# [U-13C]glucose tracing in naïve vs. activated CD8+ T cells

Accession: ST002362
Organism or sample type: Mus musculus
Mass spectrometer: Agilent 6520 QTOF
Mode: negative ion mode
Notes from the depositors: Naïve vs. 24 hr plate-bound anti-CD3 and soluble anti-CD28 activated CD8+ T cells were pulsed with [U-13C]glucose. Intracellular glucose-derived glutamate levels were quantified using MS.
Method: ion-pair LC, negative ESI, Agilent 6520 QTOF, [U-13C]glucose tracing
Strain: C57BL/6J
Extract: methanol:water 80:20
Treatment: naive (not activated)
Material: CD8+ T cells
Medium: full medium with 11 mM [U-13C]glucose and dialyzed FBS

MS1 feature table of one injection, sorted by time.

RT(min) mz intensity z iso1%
6.30 1031.851 1.7e3 - -
6.30 987.846 1.4e3 - -
6.31 250.028 2.1e3 - -
6.31 955.972 1.5e3 1 36
6.31 919.852 1.4e3 - -
6.31 783.883 1.4e3 - -
6.31 924.346 1.4e3 - -
6.31 114.055 1.2e3 - -
6.31 992.826 1.4e3 - -
6.31 890.850 1.3e3 2 72
6.31 822.358 1.3e3 1 41
6.31 856.355 1.4e3 1 53
6.31 1060.816 1.3e3 - -
6.32 376.905 1.4e3 - -
6.32 1128.306 1.1e3 - -
6.32 924.841 1.3e3 - -
6.32 958.833 1.2e3 - -
6.33 1190.760 1.4e3 1 55
6.33 992.813 1.4e3 - -
6.33 783.840 1.2e3 - -
6.33 1264.262 1.1e3 - -
6.34 1195.772 2.1e3 - -
6.34 890.833 1.6e3 - -
6.34 1060.798 1.3e3 - -
6.34 856.338 1.1e3 2 142
6.34 1026.804 1.3e3 - -
6.34 788.347 1.1e3 2 123
6.35 1264.763 1.1e3 - -
6.35 1230.769 1.1e3 - -
6.35 793.358 3.1e3 - -
6.35 1269.273 2.2e3 - -
6.35 759.874 1.5e3 - -
6.35 1223.453 1.3e3 - -
6.35 1269.430 1.2e3 - -
6.35 1162.778 1.2e3 - -
6.35 1371.768 1.1e3 - -
6.35 1031.321 3.0e3 - -
6.35 1540.724 2.0e3 1 70
6.35 1246.111 1.4e3 - -
6.35 998.838 1.2e3 - -
